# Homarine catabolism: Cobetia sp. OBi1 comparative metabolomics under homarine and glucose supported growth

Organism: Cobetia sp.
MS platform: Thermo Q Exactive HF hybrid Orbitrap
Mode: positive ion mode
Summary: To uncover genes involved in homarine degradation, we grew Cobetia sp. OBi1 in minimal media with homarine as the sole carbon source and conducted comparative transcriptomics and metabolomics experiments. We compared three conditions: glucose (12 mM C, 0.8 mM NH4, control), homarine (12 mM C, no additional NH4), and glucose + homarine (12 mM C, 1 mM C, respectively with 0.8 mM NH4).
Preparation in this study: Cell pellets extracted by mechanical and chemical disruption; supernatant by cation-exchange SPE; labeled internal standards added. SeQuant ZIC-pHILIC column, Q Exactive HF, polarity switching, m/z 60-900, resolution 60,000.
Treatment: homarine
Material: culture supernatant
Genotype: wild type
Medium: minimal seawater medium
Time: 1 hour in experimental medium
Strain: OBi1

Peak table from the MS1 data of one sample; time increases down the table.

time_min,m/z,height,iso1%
1.53,338.197,4.3e4,-
1.53,310.144,4.3e4,-
1.53,343.154,3.6e4,-
1.53,291.101,3.4e4,-
1.53,364.212,3.4e4,-
1.53,384.181,3.4e4,-
1.53,366.192,3.2e4,-
1.53,65.027,3.0e4,-
1.54,473.265,1.9e5,34
1.54,263.107,1.5e5,-
1.54,422.143,1.1e5,-
1.54,321.089,9.5e4,-
1.54,322.202,8.6e4,-
1.54,269.175,7.7e4,-
1.54,219.102,6.9e4,-
1.54,356.186,5.9e4,-
1.54,336.181,5.7e4,-
1.54,309.113,5.5e4,-
1.54,308.150,5.1e4,-
1.54,350.196,5.0e4,-
1.54,348.217,5.0e4,-
1.54,329.005,4.5e4,-
1.54,352.212,3.6e4,-
1.56,272.186,9.6e4,-
1.56,358.165,8.8e4,-
1.56,334.202,8.4e4,-
1.56,314.139,7.8e4,-
1.56,362.170,5.8e4,-
1.56,235.112,5.5e4,-
1.56,308.207,5.5e4,-
1.56,327.009,5.1e4,-
1.56,362.196,4.6e4,-
1.56,362.144,4.5e4,-
1.56,331.154,2.4e4,-
1.57,278.118,7.5e4,-
1.57,317.139,3.2e4,-
1.59,292.223,1.1e5,-
1.59,293.058,1.1e5,-
1.59,255.159,8.9e4,-
1.59,282.170,8.7e4,-
1.59,292.133,6.0e4,-
1.59,322.051,5.8e4,-
1.59,344.095,4.8e4,-
1.59,340.155,4.2e4,-
1.59,316.064,4.0e4,-
1.59,264.144,3.8e4,-
1.59,253.180,3.6e4,-
1.59,354.228,2.9e4,-
1.61,247.165,1.7e5,-
1.61,313.155,1.6e5,-
1.61,293.196,1.5e5,-
1.61,308.186,1.2e5,-
1.61,320.186,9.7e4,-
1.61,239.164,8.1e4,-
1.61,258.207,6.8e4,-
1.61,288.181,6.8e4,-
1.61,241.144,6.3e4,-
1.61,295.097,6.2e4,-
1.61,289.144,6.0e4,-
1.61,287.128,5.3e4,-
1.61,279.124,4.7e4,-
1.61,171.138,4.6e4,-
1.61,355.165,4.4e4,-
1.61,322.165,4.1e4,-
1.61,294.191,3.9e4,-
1.62,101.060,1.8e5,-
1.62,282.113,1.8e5,-
1.62,269.154,1.7e5,-
1.62,195.138,1.5e5,-
1.62,296.207,1.2e5,-
1.62,310.223,1.2e5,-
1.62,279.181,1.1e5,-
1.62,213.149,1.1e5,-
1.62,288.217,1.1e5,-
1.62,247.133,9.3e4,-
1.62,324.238,9.2e4,-
1.62,259.133,8.9e4,-
1.62,253.123,7.7e4,-
1.62,267.102,7.7e4,-
1.62,314.212,7.5e4,-
1.62,263.128,7.3e4,-
1.62,330.228,7.2e4,-
1.62,235.133,6.8e4,-
1.62,312.160,6.8e4,-
1.62,243.159,6.7e4,-
1.62,225.091,6.7e4,-
1.62,109.065,5.9e4,-
1.62,275.128,5.8e4,-
1.62,332.186,5.8e4,-
1.62,273.148,5.7e4,-
1.62,261.149,5.4e4,-
1.62,229.123,5.2e4,-
1.62,334.165,5.2e4,-
1.62,304.155,5.1e4,-
1.62,251.128,5.0e4,-
1.62,296.129,4.9e4,-
1.62,288.159,4.7e4,-
1.62,279.159,4.5e4,-
1.62,324.181,4.4e4,-
1.62,277.144,4.4e4,-
1.62,127.058,4.3e4,-
1.62,326.197,4.3e4,-
1.62,330.170,4.1e4,-
1.62,338.254,3.7e4,-
1.64,235.154,1.5e5,-
1.64,284.186,1.3e5,-
1.64,223.112,1.1e5,-
1.64,450.194,9.7e4,-
1.64,318.112,9.1e4,-
1.64,286.202,9.1e4,-
1.64,245.117,8.4e4,-
1.64,207.081,6.8e4,-
1.64,177.114,6.6e4,-
1.64,280.176,6.6e4,-
1.64,267.159,6.4e4,-
1.64,300.180,6.2e4,-
1.64,328.212,5.4e4,-
1.64,278.175,5.2e4,-
1.64,194.073,4.8e4,-
1.64,249.149,4.5e4,-
1.64,294.228,4.3e4,-
1.64,272.222,3.3e4,-
1.65,308.135,1.7e5,-
1.65,183.078,1.2e5,-
1.65,181.123,1.0e5,-
1.65,98.985,9.1e4,-
1.65,272.143,8.7e4,-
1.65,217.123,8.6e4,-
1.65,205.086,6.7e4,-
1.65,270.170,5.2e4,-
1.65,199.133,4.8e4,-
1.65,249.103,4.6e4,-
1.65,180.982,4.3e4,-
1.65,140.011,4.3e4,-
1.65,233.112,4.2e4,-
1.65,271.133,4.1e4,-
1.65,157.123,3.8e4,-
1.65,219.138,3.6e4,-
1.65,352.176,3.5e4,-
1.67,158.154,2.2e5,-
1.67,314.175,2.0e5,28
1.67,249.112,1.5e5,-
1.67,225.149,1.4e5,-
1.67,294.170,1.2e5,27
1.67,258.170,1.1e5,-
1.67,252.181,9.1e4,-
1.67,306.170,8.1e4,-
1.67,207.138,7.4e4,-
1.67,261.112,6.6e4,-
1.67,280.212,6.4e4,-
1.67,221.154,6.2e4,-
1.67,280.191,6.1e4,-
1.67,223.133,5.9e4,-
1.67,257.234,5.6e4,-
1.67,237.149,5.4e4,-
1.67,292.191,5.2e4,-
1.67,252.123,4.9e4,-
1.67,298.164,4.5e4,-
1.67,205.123,4.3e4,-
1.68,281.196,1.8e5,-
1.68,274.201,1.6e5,-
1.68,249.170,1.6e5,-
1.68,229.144,1.2e5,-
1.68,238.165,1.1e5,-
1.68,299.128,1.1e5,-
1.68,266.196,1.0e5,-
1.68,245.096,9.7e4,-
1.68,233.118,9.5e4,-
1.68,221.138,8.3e4,-
1.68,254.175,7.6e4,-
1.68,294.207,7.5e4,-
1.68,209.118,7.4e4,-
1.68,227.128,7.0e4,-
1.68,215.107,6.5e4,-
1.68,247.154,6.1e4,-
1.68,316.212,5.8e4,-
1.68,251.165,5.7e4,-
1.68,282.191,5.7e4,-
1.68,191.164,5.5e4,-
1.68,213.112,5.4e4,-
1.68,288.290,4.7e4,-
1.68,151.097,4.4e4,-
1.68,172.170,4.3e4,-
1.68,270.207,4.3e4,-
1.68,302.175,4.2e4,-
1.68,314.196,4.1e4,-
1.70,173.081,1.1e5,-
1.70,241.086,1.1e5,-
1.70,252.217,7.4e4,-
1.71,342.080,2.0e5,26
1.71,234.134,1.4e5,-
1.71,273.127,1.3e5,-
1.71,290.196,1.2e5,-
1.71,256.155,1.1e5,-
1.71,171.102,6.9e4,-
1.71,250.144,6.7e4,-
1.71,111.081,6.5e4,-
1.71,253.144,4.9e4,-
1.71,150.128,4.9e4,-
1.71,232.191,4.2e4,-
